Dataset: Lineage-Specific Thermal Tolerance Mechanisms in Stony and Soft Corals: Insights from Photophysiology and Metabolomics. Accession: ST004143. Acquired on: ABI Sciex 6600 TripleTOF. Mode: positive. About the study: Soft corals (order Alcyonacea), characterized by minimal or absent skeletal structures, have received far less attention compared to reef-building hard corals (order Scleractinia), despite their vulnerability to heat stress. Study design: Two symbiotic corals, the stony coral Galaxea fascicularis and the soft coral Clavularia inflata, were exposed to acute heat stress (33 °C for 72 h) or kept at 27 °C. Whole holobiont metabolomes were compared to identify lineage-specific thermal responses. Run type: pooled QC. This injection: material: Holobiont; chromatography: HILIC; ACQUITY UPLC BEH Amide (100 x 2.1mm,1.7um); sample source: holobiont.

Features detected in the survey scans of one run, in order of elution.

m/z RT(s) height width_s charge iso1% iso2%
284.047 255 4.3e6 27 1 27 25
307.062 255 3.7e6 28 1 31 -
112.062 255 3.1e6 20 - - -
297.991 255 3.1e6 25 - - -
266.036 255 2.7e6 24 1 30 30
323.040 255 2.4e6 29 1 22 -
300.024 255 1.8e6 28 1 23 -
562.201 255 1.5e6 54 - - -
550.223 255 1.4e6 25 - - -
203.103 255 1.4e6 13 - - -
156.102 255 1.3e6 5 - - -
686.277 255 1.1e6 24 - - -
240.987 255 1.1e6 18 - - -
317.019 256 9.8e5 5 - - -
85.029 257 6.3e6 4 - - -
118.086 257 4.5e6 8 - - -
173.081 257 3.5e6 4 - - -
233.152 257 1.6e6 3 - - -
167.085 258 9.4e6 3 1 12 -
98.097 259 1.5e7 4 1 5 -
254.161 259 1.3e7 3 - - -
182.079 259 6.5e6 4 - - -
319.186 259 5.3e6 3 - - -
161.094 259 3.3e6 4 - - -
114.103 259 3.2e6 3 - - -
396.358 259 3.0e6 6 1 33 -
82.065 259 2.3e6 5 - - -
672.261 259 1.7e6 32 - - -
198.053 259 1.5e6 3 - - -
393.297 259 1.4e6 3 - - -
687.248 259 1.4e6 40 - - -
192.123 259 1.4e6 18 - - -
83.073 259 1.3e6 4 - - -
214.144 259 1.1e6 5 - - -
155.082 259 1.4e7 4 1 8 -
98.071 259 6.4e6 3 1 5 -
118.086 259 5.7e6 3 1 7 -
99.055 259 5.2e6 3 - - -
126.077 259 4.7e6 7 - - -
204.078 259 2.5e6 4 - - -
464.166 259 2.0e6 13 - - -
125.071 259 1.8e6 18 - - -
558.229 259 1.7e6 40 - - -
278.106 259 1.5e6 5 - - -
73.076 259 1.5e6 9 - - -
173.128 259 1.2e6 14 - - -
572.245 259 1.0e6 16 - - -
74.096 260 7.6e6 3 - - -
433.182 260 6.1e6 34 - - -
170.129 260 1.1e6 3 - - -
83.060 261 6.7e6 5 - - -
447.197 261 3.8e6 38 1 25 -
168.069 261 2.9e6 4 - - -
202.046 261 1.4e6 5 - - -
159.115 263 7.8e6 5 - - -
112.112 263 2.9e6 5 - - -
206.077 263 2.1e6 61 - - -
102.055 263 2.1e6 5 - - -
74.071 263 2.0e6 3 - - -
281.135 263 1.3e6 3 - - -
95.049 263 1.2e6 5 - - -
72.044 263 1.0e6 3 - - -
240.108 263 4.8e6 4 1 18 -
256.086 263 4.0e6 4 - - -
196.073 263 3.6e6 5 1 16 -
140.107 263 2.4e6 5 - - -
337.210 263 1.5e6 3 - - -
120.081 263 9.8e5 8 - - -
287.208 264 5.3e6 3 - - -
216.171 264 1.4e6 3 - - -
255.091 264 1.4e6 5 - - -
112.087 265 3.8e6 6 - - -
289.150 265 1.3e6 4 - - -
130.098 265 1.2e7 5 1 6 -
94.065 265 3.1e6 6 - - -
70.065 265 1.9e6 5 - - -
251.150 265 1.3e6 3 - - -
98.975 266 1.2e7 7 - - -
108.056 266 3.3e6 48 - - -
213.146 266 1.2e6 3 - - -
83.060 267 7.3e6 5 - - -
126.077 267 5.0e6 5 - - -
126.022 267 4.8e6 16 - - -
99.055 267 5.4e6 7 - - -
100.076 267 4.0e6 5 - - -
220.129 267 2.9e6 5 - - -
330.129 267 2.6e6 5 - - -
158.082 267 1.1e6 7 - - -
195.124 268 2.0e6 3 - - -
115.087 269 2.6e6 4 - - -
166.055 269 1.7e6 5 - - -
141.066 269 9.7e6 3 - - -
119.090 270 5.9e6 2 - - -
273.192 270 1.9e6 5 - - -
154.084 270 1.4e6 3 - - -
167.055 270 1.1e6 28 - - -
275.196 271 1.3e7 3 1 16 -
242.070 271 8.7e6 4 1 15 -
84.081 271 5.0e6 3 - - -
301.212 271 2.7e6 4 - - -
202.155 271 2.3e6 5 - - -
267.119 271 2.3e6 4 - - -
244.103 271 2.1e6 4 - - -
298.223 271 1.3e6 3 - - -
182.058 271 1.2e7 4 - - -
144.109 271 1.1e7 5 - - -
226.092 271 9.8e6 4 1 15 13
146.106 271 5.0e6 5 1 13 -
144.092 271 3.8e6 5 - - -
160.046 271 3.8e6 30 - - -
281.030 271 2.5e6 22 1 22 -
325.152 271 1.7e6 3 - - -
384.082 271 1.6e6 5 - - -
323.194 271 1.4e6 3 - - -
143.038 271 1.3e6 28 - - -
368.104 271 1.1e6 4 - - -
249.181 271 9.9e5 3 - - -
369.187 271 9.7e5 3 - - -
144.094 272 9.0e6 5 - - -
140.068 272 6.4e6 4 - - -
200.077 272 4.6e6 4 1 20 -
144.112 272 4.0e6 5 - - -
216.054 272 3.0e6 4 - - -
235.165 272 2.9e6 3 - - -
200.025 272 1.9e6 28 - - -
156.042 272 1.5e6 4 - - -
185.059 272 1.4e6 25 - - -
77.042 273 2.9e6 4 - - -
266.053 273 1.4e6 18 - - -
119.083 273 1.0e6 4 - - -
130.086 273 1.4e7 3 1 7 -
323.040 273 3.0e6 20 1 27 24
300.024 273 2.7e6 22 - - -
262.038 273 2.4e6 7 - - -
412.353 273 2.1e6 4 - - -
116.986 273 1.8e6 28 - - -
98.975 274 1.4e7 13 - - -
158.012 274 1.1e7 31 - - -
282.013 274 9.8e6 21 1 21 -
183.061 274 9.3e6 29 - - -
284.046 274 5.2e6 20 - - -
297.991 274 4.9e6 22 1 12 -
146.081 274 4.7e6 5 - - -
307.062 274 4.3e6 21 1 34 30
256.964 274 2.9e6 20 - - -
143.995 274 2.0e6 27 - - -
78.037 274 1.7e6 3 - - -
258.014 274 1.6e6 26 - - -
274.975 274 1.3e6 24 - - -
268.033 274 1.1e6 15 - - -
166.051 275 9.5e6 30 - - -
125.025 275 4.1e6 29 - - -
265.052 275 3.8e6 23 - - -
266.036 275 3.4e6 18 - - -
242.036 275 2.8e6 24 - - -
247.201 275 2.6e6 7 1 22 -
197.992 275 2.6e6 30 - - -
338.968 275 1.5e6 26 - - -
286.044 275 1.5e6 19 1 27 -
184.045 275 1.2e6 17 - - -
255.980 275 1.1e6 26 - - -
82.998 275 1.0e6 17 - - -
465.001 275 1.0e6 15 - - -
144.033 275 5.8e6 30 - - -
240.003 275 4.3e6 25 1 19 18
223.041 275 2.7e6 29 - - -
97.991 275 2.5e6 56 - - -
398.976 275 2.1e6 19 - - -
176.092 275 1.7e6 7 - - -
382.999 275 1.7e6 19 1 29 35
440.003 275 1.6e6 20 - - -
240.987 275 1.5e6 24 - - -
340.988 275 1.3e6 23 - - -
298.978 275 1.0e6 27 1 31 40
285.048 276 1.8e6 19 - - -
284.011 276 1.6e6 19 - - -
239.019 276 1.2e6 28 - - -
283.000 276 1.1e6 21 - - -
339.017 276 1.0e6 22 - - -
322.990 277 2.9e6 26 1 20 18
258.998 277 1.6e6 22 - - -
424.025 277 1.4e6 19 1 44 30
185.021 277 1.0e6 29 - - -
143.036 277 4.4e6 32 - - -
267.049 277 1.3e6 20 - - -
382.015 277 1.1e6 24 - - -
182.066 277 1.1e6 26 - - -
199.039 278 1.4e6 23 - - -
126.022 279 5.1e6 17 - - -
152.071 279 1.0e6 5 - - -
179.005 279 1.0e7 3 1 5 -
99.055 279 3.9e6 7 - - -
258.065 279 2.5e6 3 1 18 -
242.087 279 2.4e6 4 - - -
263.196 279 2.0e6 3 - - -
86.097 279 1.3e6 24 - - -
182.079 280 5.2e6 4 1 6 -
142.086 280 2.7e6 5 - - -
198.053 280 9.9e5 3 - - -
98.096 281 1.8e6 4 - - -
